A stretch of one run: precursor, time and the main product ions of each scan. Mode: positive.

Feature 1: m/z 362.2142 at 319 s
286.148:6 285.144:23 268.117:13 264.151:6 263.148:32 261.143:4 257.148:9 252.161:3 251.159:22 234.149:5 233.147:5 223.163:20 212.127:7 183.155:5 178.139:12 166.067:13 138.070:7 120.084:11 117.078:7 116.074:100 111.078:5 110.075:86 86.099:24 71.070:5 70.067:73

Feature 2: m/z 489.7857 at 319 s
453.259:12 389.739:6 376.233:12 341.175:6 340.173:27 327.221:17 326.218:99 279.178:9 263.147:7 245.136:6 230.166:13 229.162:100 226.126:35 217.140:8 211.151:32 203.109:6 201.130:14 198.130:9 184.158:9 183.155:71 173.134:43 136.080:7 120.085:12 116.074:8 110.075:6 86.099:51 72.083:6 70.067:86

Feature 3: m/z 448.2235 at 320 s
391.247:35 318.693:36 318.191:83 294.190:21 261.098:37 245.138:13 244.172:12 244.136:20 243.088:12 233.103:69 229.162:22 226.162:44 226.126:11 217.140:37 215.092:12 185.171:12 185.098:51 167.087:79 129.106:95 120.085:46 116.074:15 115.091:12 104.057:14 102.058:20 86.099:31 84.083:25 84.047:12 70.067:100

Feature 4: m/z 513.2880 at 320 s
472.307:3 455.280:8 427.284:5 415.234:4 414.733:13 414.231:28 358.224:4 342.192:14 246.125:12 245.121:100 227.110:3 217.141:10 199.150:19 195.119:5 171.155:20 126.059:3 120.084:13 101.074:3 86.099:3 84.047:5 72.083:11 70.067:22

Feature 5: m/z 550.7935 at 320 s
507.276:4 420.241:3 419.740:8 399.216:3 365.231:7 337.234:14 263.147:12 252.142:8 245.136:9 240.178:3 235.152:12 231.124:11 230.121:100 229.162:4 217.141:10 213.094:9 211.150:4 183.155:14 155.086:12 136.080:17 133.065:5 86.099:3 70.067:31

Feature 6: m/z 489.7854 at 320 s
453.261:12 425.265:5 389.738:5 376.231:9 375.722:5 341.176:5 340.173:33 327.221:18 326.218:100 279.180:5 263.148:4 230.166:11 229.162:86 226.126:35 217.140:5 211.151:20 201.130:15 198.130:6 184.159:4 183.155:40 173.134:38 126.058:5 120.084:8 116.074:7 115.090:9 86.099:35 72.083:5 70.067:67

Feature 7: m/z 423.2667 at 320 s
407.255:3 379.257:4 352.251:5 351.748:11 294.166:7 276.155:4 251.159:5 229.162:4 223.162:6 211.151:3 183.155:5 178.140:6 117.078:5 116.074:100 110.075:47 86.099:20 70.067:27

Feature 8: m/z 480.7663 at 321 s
472.275:8 471.774:13 456.332:24 351.737:11 351.235:38 350.734:100 339.250:16 261.099:50 245.136:20 243.088:11 233.103:63 229.162:16 227.165:9 226.163:87 217.141:37 185.098:54 167.087:59 129.106:88 120.085:16 118.089:16 116.075:12 110.075:12 104.056:13 102.058:12 86.099:30 84.084:13 72.083:8 70.067:76

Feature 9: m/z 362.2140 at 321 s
286.147:4 285.143:25 268.116:6 264.151:7 263.147:50 261.142:3 257.147:8 252.162:5 251.158:30 233.148:5 224.166:5 223.162:32 212.124:7 206.136:4 183.155:4 178.140:16 166.066:12 138.071:7 120.084:9 117.078:5 116.074:92 111.077:9 110.074:100 86.099:26 71.071:4 70.067:67

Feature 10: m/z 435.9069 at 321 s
349.222:13 261.099:7 251.157:5 245.136:12 243.087:8 233.103:28 231.132:26 226.163:12 223.162:6 217.141:22 215.092:12 213.167:6 211.150:6 185.171:7 185.098:21 183.155:12 167.087:48 129.106:6 120.085:12 117.077:6 116.074:100 115.090:5 110.075:24 104.056:6 102.058:7 86.099:24 84.047:7 70.067:68

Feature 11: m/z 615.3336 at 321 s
484.783:37 484.281:64 365.230:43 360.206:25 359.204:100 341.193:24 338.235:12 337.234:66 264.150:11 263.147:66 262.148:40 252.142:22 245.137:28 244.137:16 235.152:66 233.137:11 229.162:13 217.141:77 211.151:15 183.155:34 155.087:20 147.117:17 136.080:92 120.085:17 116.074:14 110.075:11 72.083:17 70.067:54

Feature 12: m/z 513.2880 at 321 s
472.307:3 455.280:8 427.283:5 415.234:4 414.732:14 414.231:28 358.224:4 343.195:3 342.192:14 246.124:12 245.121:100 227.110:3 217.140:9 199.150:20 195.119:5 171.154:20 126.058:4 120.084:12 101.074:3 86.099:4 84.047:6 72.083:11 70.067:22

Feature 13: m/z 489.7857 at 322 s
454.263:3 453.259:13 425.261:4 389.739:8 376.230:5 375.723:5 341.176:5 340.172:31 327.220:19 326.217:100 245.135:4 243.116:5 230.164:11 229.162:85 227.128:4 226.125:37 211.150:9 201.130:14 198.129:6 183.155:19 174.136:4 173.134:40 126.058:5 120.084:5 116.074:4 115.090:7 86.099:32 70.067:65

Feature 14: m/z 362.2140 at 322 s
290.693:3 286.147:4 285.144:24 268.117:9 264.151:6 263.147:50 257.148:7 252.161:4 251.158:33 234.148:3 233.147:3 224.166:5 223.162:31 217.144:4 212.125:6 206.136:4 183.155:5 178.139:17 166.067:12 138.071:7 120.085:8 117.077:5 116.074:81 111.078:5 110.075:100 86.099:21 71.070:6 70.067:85

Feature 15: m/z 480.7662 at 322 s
472.275:8 471.773:10 456.332:18 351.736:10 351.235:41 350.734:100 339.250:17 261.098:48 245.136:17 243.088:10 233.103:63 229.162:14 227.165:9 226.162:81 217.141:36 185.098:52 167.086:62 129.106:84 120.084:11 118.090:11 116.074:14 110.074:14 104.056:14 102.058:13 86.099:25 84.083:11 72.083:9 70.067:61

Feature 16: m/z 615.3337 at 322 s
485.284:12 484.782:38 484.280:62 365.229:38 360.204:24 359.204:100 341.192:21 338.238:13 337.234:72 264.150:12 263.147:60 262.148:37 252.143:21 245.136:33 244.136:16 235.151:66 229.162:13 218.143:12 217.140:75 211.151:13 183.155:35 155.086:22 147.117:13 136.080:93 120.085:16 116.074:15 72.083:16 70.067:65

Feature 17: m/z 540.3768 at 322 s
328.233:14 326.254:6 244.137:5 229.162:4 216.149:11 215.145:100 213.166:12 185.170:23 110.075:3 86.099:18 72.083:5 70.067:22

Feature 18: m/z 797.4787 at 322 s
653.382:13 567.331:19 469.262:10 468.260:44 438.284:23 410.289:10 371.204:12 340.172:8 339.213:54 326.199:10 325.197:47 307.186:11 244.139:9 243.142:17 242.157:10 231.177:10 227.128:11 226.125:100 215.146:10 214.162:9 198.131:20 197.135:42 169.139:32 115.090:9 101.074:39 86.099:11 84.047:8 70.067:33

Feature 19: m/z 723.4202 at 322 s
398.230:10 376.203:4 286.148:5 285.143:28 268.117:6 264.150:15 263.147:100 257.148:5 252.160:8 251.158:42 245.122:9 244.137:5 233.136:5 229.161:6 226.126:5 224.165:6 223.162:54 217.136:11 211.151:22 183.155:29 178.140:8 166.066:6 138.070:5 120.085:6 116.074:6 110.075:34 86.099:7 70.067:26

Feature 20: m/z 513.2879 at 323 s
472.306:3 455.279:8 427.283:5 415.233:4 414.732:13 414.230:29 358.223:4 342.191:15 246.124:12 245.121:100 227.110:4 217.140:10 199.150:20 195.119:5 171.154:20 126.059:3 120.084:12 86.099:3 84.047:6 72.083:11 70.067:21

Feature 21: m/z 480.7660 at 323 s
472.275:12 456.331:24 351.737:12 351.235:58 350.734:100 339.249:22 261.098:55 245.135:18 243.087:11 233.102:69 229.162:30 227.165:11 226.162:90 217.140:52 185.097:64 167.086:75 129.106:97 120.084:18 118.089:14 116.074:26 110.074:21 104.056:14 102.058:11 86.099:39 84.083:14 84.047:11 72.083:11 70.067:68

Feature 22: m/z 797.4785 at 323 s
653.380:15 567.332:18 469.263:9 468.260:34 438.284:19 340.214:9 340.172:11 339.213:44 325.197:43 307.185:10 245.136:10 244.137:14 243.142:19 242.157:10 231.177:8 229.161:15 227.129:9 226.125:100 215.145:10 214.161:10 198.131:19 197.134:40 169.139:33 115.090:9 101.074:41 86.099:17 84.047:9 70.067:36

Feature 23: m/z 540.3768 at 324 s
328.233:14 326.253:6 245.121:4 244.137:10 229.162:5 226.125:4 216.149:9 215.145:100 213.166:12 211.150:3 185.170:26 183.155:4 116.074:4 86.099:22 72.083:5 70.067:27

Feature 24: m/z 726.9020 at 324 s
724.442:39 724.393:11 628.349:9 627.849:13 530.313:39 483.315:18 482.312:61 365.230:29 342.190:8 337.233:17 328.233:15 285.144:10 264.150:14 263.147:28 251.158:14 246.126:11 245.121:100 244.173:21 244.137:8 229.161:11 226.161:11 223.162:9 217.141:17 211.150:21 183.155:14 101.074:8 86.099:12 70.067:26

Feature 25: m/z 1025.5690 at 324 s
829.459:9 828.457:37 827.454:84 782.486:10 781.484:22 683.416:5 682.412:13 654.423:6 653.422:10 585.348:6 584.345:33 583.342:100 555.347:14 554.351:6 486.285:13 472.306:13 456.282:10 455.279:39 427.283:9 373.183:7 356.157:6 355.172:11 343.195:6 342.192:29 245.121:19 199.150:8 120.084:5 70.067:6

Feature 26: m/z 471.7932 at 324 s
423.273:3 414.273:7 400.276:3 391.219:3 386.752:5 378.225:3 363.223:4 334.196:4 265.137:3 251.158:8 239.182:3 229.162:7 223.161:9 214.162:4 211.150:5 183.155:8 178.139:6 171.117:3 169.138:7 155.089:6 117.077:6 116.074:100 110.074:30 86.099:29 70.067:32

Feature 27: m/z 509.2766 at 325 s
455.280:7 427.283:5 414.231:24 379.746:9 379.244:24 342.191:13 261.099:9 251.158:6 245.121:100 244.136:6 234.114:7 233.102:12 229.161:6 226.161:18 217.140:21 211.150:7 199.150:19 185.098:12 183.154:8 171.154:19 167.086:11 129.106:16 120.084:18 110.074:6 86.099:14 84.046:7 72.082:9 70.067:39

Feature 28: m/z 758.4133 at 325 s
588.320:10 561.328:12 560.325:37 456.294:11 455.278:9 358.223:12 345.194:16 344.192:100 342.192:15 302.158:12 284.148:17 268.173:10 247.137:12 246.149:24 245.135:61 229.161:19 229.125:22 227.109:64 217.140:66 211.150:46 199.114:25 183.155:53 171.118:10 155.086:31 127.090:18 120.084:23 86.099:14 70.067:65

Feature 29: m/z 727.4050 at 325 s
725.445:16 724.441:15 627.849:10 531.315:14 530.313:47 483.313:27 482.312:74 399.219:9 385.255:11 365.229:28 342.191:10 337.233:26 328.232:23 263.147:9 252.144:10 246.124:10 245.122:100 244.173:16 244.137:9 230.120:9 229.162:16 226.160:9 217.141:23 211.150:20 183.154:17 155.086:14 86.099:16 70.067:25

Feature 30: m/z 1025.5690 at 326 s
829.459:9 828.456:38 827.453:83 782.485:9 781.483:21 683.414:5 682.412:13 654.422:5 653.421:10 585.349:6 584.344:33 583.341:100 555.346:13 554.350:6 486.285:13 472.306:14 456.282:10 455.279:40 427.283:9 373.183:7 356.157:6 355.172:11 343.194:6 342.191:30 245.121:18 199.150:7 120.084:5 70.067:6

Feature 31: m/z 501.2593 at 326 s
337.232:4 261.130:4 252.143:4 245.135:5 233.136:5 231.123:13 230.120:100 217.139:7 213.093:10 183.154:8 155.086:11 136.079:7 133.065:7 120.084:6 86.099:4 70.067:34

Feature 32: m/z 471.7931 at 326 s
414.774:3 414.273:7 400.275:5 391.220:5 386.750:4 378.225:4 363.224:4 339.248:3 334.197:6 251.157:7 229.162:6 223.160:9 214.161:4 211.150:4 183.154:6 178.139:6 171.119:4 169.138:5 155.088:5 117.077:5 116.074:100 110.074:27 86.099:27 70.067:31

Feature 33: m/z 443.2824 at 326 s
393.758:4 385.761:6 371.763:5 348.212:8 329.216:3 279.154:5 251.158:9 229.161:7 223.162:8 211.150:4 197.135:5 183.155:6 164.123:4 117.078:4 116.074:100 110.074:38 86.099:13 72.082:7 70.067:31

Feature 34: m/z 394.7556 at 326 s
376.209:9 351.231:4 350.229:23 329.217:9 279.154:3 261.141:6 251.158:8 238.145:7 237.141:42 233.145:6 230.164:12 229.161:100 223.162:5 220.114:13 209.146:8 183.155:5 166.066:28 164.123:3 138.070:6 136.080:3 116.074:12 110.074:38 86.099:11 71.070:4 70.067:61

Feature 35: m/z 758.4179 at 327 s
561.326:20 560.324:79 463.268:20 455.276:17 427.282:13 358.222:17 345.196:16 344.192:100 342.191:35 302.159:14 284.147:15 268.173:17 247.137:14 246.149:29 245.135:89 229.161:23 229.125:21 227.109:69 217.139:87 211.150:57 199.113:27 183.154:57 155.086:38 127.090:19 126.059:16 120.084:36 86.099:19 70.067:81

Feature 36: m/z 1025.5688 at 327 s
829.458:10 828.456:39 827.453:85 782.485:10 781.482:23 683.415:5 682.412:12 654.421:5 653.421:9 585.347:6 584.343:34 583.341:100 555.346:13 554.349:6 486.285:13 472.306:14 456.281:11 455.278:39 427.283:9 373.183:7 356.157:7 355.172:11 343.194:6 342.191:29 245.121:19 199.150:7 120.084:5 70.067:6

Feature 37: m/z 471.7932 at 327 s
414.773:3 414.272:7 400.273:6 391.222:3 386.750:5 378.225:4 334.198:5 265.138:3 251.157:6 229.161:5 223.161:9 214.161:3 211.151:4 183.155:7 178.139:6 171.118:4 169.138:6 155.086:5 117.077:7 116.074:100 115.089:4 110.074:28 86.099:26 70.067:31

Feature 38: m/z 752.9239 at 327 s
751.392:5 655.385:5 654.383:20 653.379:61 638.367:9 545.306:4 540.293:4 537.317:5 454.261:6 453.258:18 426.250:5 425.262:7 409.255:6 360.203:24 357.199:5 341.175:4 340.172:28 316.195:11 296.206:9 263.146:6 230.121:7 229.162:6 226.125:17 216.148:11 215.145:100 197.134:5 173.133:5 70.067:14

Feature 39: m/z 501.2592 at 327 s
337.232:5 261.131:6 245.135:8 240.178:3 233.135:5 231.122:10 230.120:100 229.162:4 217.135:11 215.146:4 213.093:10 183.154:11 173.133:4 155.086:13 136.080:8 133.065:9 127.090:3 120.084:7 116.074:4 86.099:7 70.067:39

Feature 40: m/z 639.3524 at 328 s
540.308:4 539.806:11 539.304:17 411.213:4 395.239:8 376.232:5 298.185:5 258.139:7 257.136:46 245.134:5 230.143:7 229.140:49 217.139:5 215.145:5 213.166:6 211.150:6 202.147:13 201.144:100 197.134:6 183.154:7 167.086:12 133.088:5 132.084:58 120.084:4 110.074:6 86.099:5 84.083:4 70.067:19

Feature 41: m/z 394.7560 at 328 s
376.208:8 351.232:3 350.228:19 329.719:4 329.217:8 279.154:5 261.142:7 251.158:4 238.143:5 237.141:41 233.146:6 230.164:12 229.161:100 223.161:5 220.114:14 209.145:7 183.155:4 166.065:27 164.122:5 138.070:5 116.073:9 110.074:30 86.098:12 71.071:3 70.067:57

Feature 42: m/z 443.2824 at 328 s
419.291:4 392.240:4 385.761:7 348.212:9 279.152:4 251.158:7 229.160:8 223.162:9 211.149:4 197.134:4 183.154:7 164.123:5 117.077:5 116.074:100 110.074:36 86.099:13 72.082:10 70.067:31

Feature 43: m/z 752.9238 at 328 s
751.398:6 654.381:19 653.378:57 638.367:8 635.367:4 545.309:5 540.291:5 454.261:6 453.258:20 425.262:8 409.256:4 395.276:4 360.202:29 341.174:5 340.171:32 316.195:12 308.205:4 296.205:11 263.147:5 230.120:7 226.124:18 216.148:11 215.145:100 211.150:4 197.134:5 173.133:6 169.138:4 70.067:12

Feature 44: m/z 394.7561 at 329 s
376.209:8 351.231:3 350.228:22 332.217:3 329.718:4 329.216:6 279.154:5 261.142:7 251.159:6 238.143:5 237.141:41 233.145:4 230.163:15 229.161:100 223.162:6 220.114:13 211.150:3 209.145:8 183.155:7 166.066:29 164.122:3 138.069:5 116.073:6 110.074:31 86.099:10 71.070:4 70.067:64

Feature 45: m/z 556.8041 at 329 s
548.809:22 457.746:35 455.279:19 428.273:40 427.771:73 360.202:41 342.191:25 332.154:96 263.146:27 261.097:28 245.135:31 244.136:21 233.101:42 229.160:32 227.109:31 226.161:46 217.139:69 215.145:31 199.149:44 199.113:26 185.097:39 171.154:48 167.085:32 120.084:26 106.053:32 86.099:18 72.082:26 70.067:100

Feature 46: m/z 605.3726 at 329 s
500.309:12 499.811:35 499.308:64 476.274:33 448.277:12 407.216:36 394.765:12 363.188:45 326.217:16 251.157:17 245.122:22 229.161:69 226.125:18 217.139:15 215.144:10 213.166:62 211.150:35 197.134:38 185.170:79 183.154:36 170.143:14 169.138:100 136.079:12 116.074:91 110.074:35 86.099:57 72.083:29 70.067:85

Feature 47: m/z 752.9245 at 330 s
655.384:5 654.380:23 653.378:65 638.367:10 635.368:4 545.308:6 540.290:5 537.317:4 454.261:5 453.257:22 426.266:5 425.262:9 409.255:5 360.201:26 357.197:5 341.173:6 340.170:33 331.169:4 316.195:12 308.205:5 296.205:9 263.147:5 230.119:6 226.125:18 216.148:11 215.145:100 173.133:6 70.067:13

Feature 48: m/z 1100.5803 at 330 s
872.496:3 871.493:6 839.469:7 838.467:15 610.359:6 609.355:17 596.346:5 595.343:30 594.340:100 581.360:3 577.314:7 507.273:3 440.261:6 399.213:5 366.231:9 365.228:49 360.201:8 338.235:4 337.232:23 263.146:6 245.135:7 230.119:16 217.139:5

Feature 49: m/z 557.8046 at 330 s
548.809:21 457.747:23 428.274:35 427.771:70 360.201:34 342.190:18 332.154:70 263.147:20 261.097:32 245.135:31 244.136:30 233.101:40 229.161:49 227.109:24 226.161:45 217.139:63 215.144:22 199.149:27 199.114:18 185.097:46 171.153:31 167.086:30 129.105:16 120.083:20 106.052:19 86.099:18 72.082:23 70.067:100

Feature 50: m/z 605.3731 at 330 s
500.310:12 499.809:46 499.308:68 477.276:11 476.273:29 409.292:11 408.220:10 407.214:35 394.768:15 364.190:10 363.186:43 326.218:14 251.157:12 245.121:26 229.160:58 226.124:13 215.144:13 213.165:54 211.149:40 197.134:28 185.170:67 183.155:33 169.138:100 116.074:92 110.074:28 86.099:48 72.082:23 70.067:74

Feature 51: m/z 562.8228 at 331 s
472.303:20 464.761:13 464.266:26 463.764:48 455.276:29 405.726:10 405.225:15 346.170:25 345.194:18 344.191:100 342.190:38 245.135:37 229.161:12 229.124:14 227.110:43 217.139:23 199.149:63 199.113:41 171.153:64 126.058:12 120.084:27 120.068:10 118.089:40 101.073:13 86.099:13 84.047:16 72.083:50 70.067:73

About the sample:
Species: Burkholderia
Instrument: impact
Preparation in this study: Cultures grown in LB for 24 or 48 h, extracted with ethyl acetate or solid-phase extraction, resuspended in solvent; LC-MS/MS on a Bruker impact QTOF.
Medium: LB
Extract: solid-phase extraction
Strain: Burkholderia cenocepacia J2315
Genotype: hmgA variant
Project: Burkholderia trimethoprim LB
Keywords: Burkholderia, Trimethoprim
Accession: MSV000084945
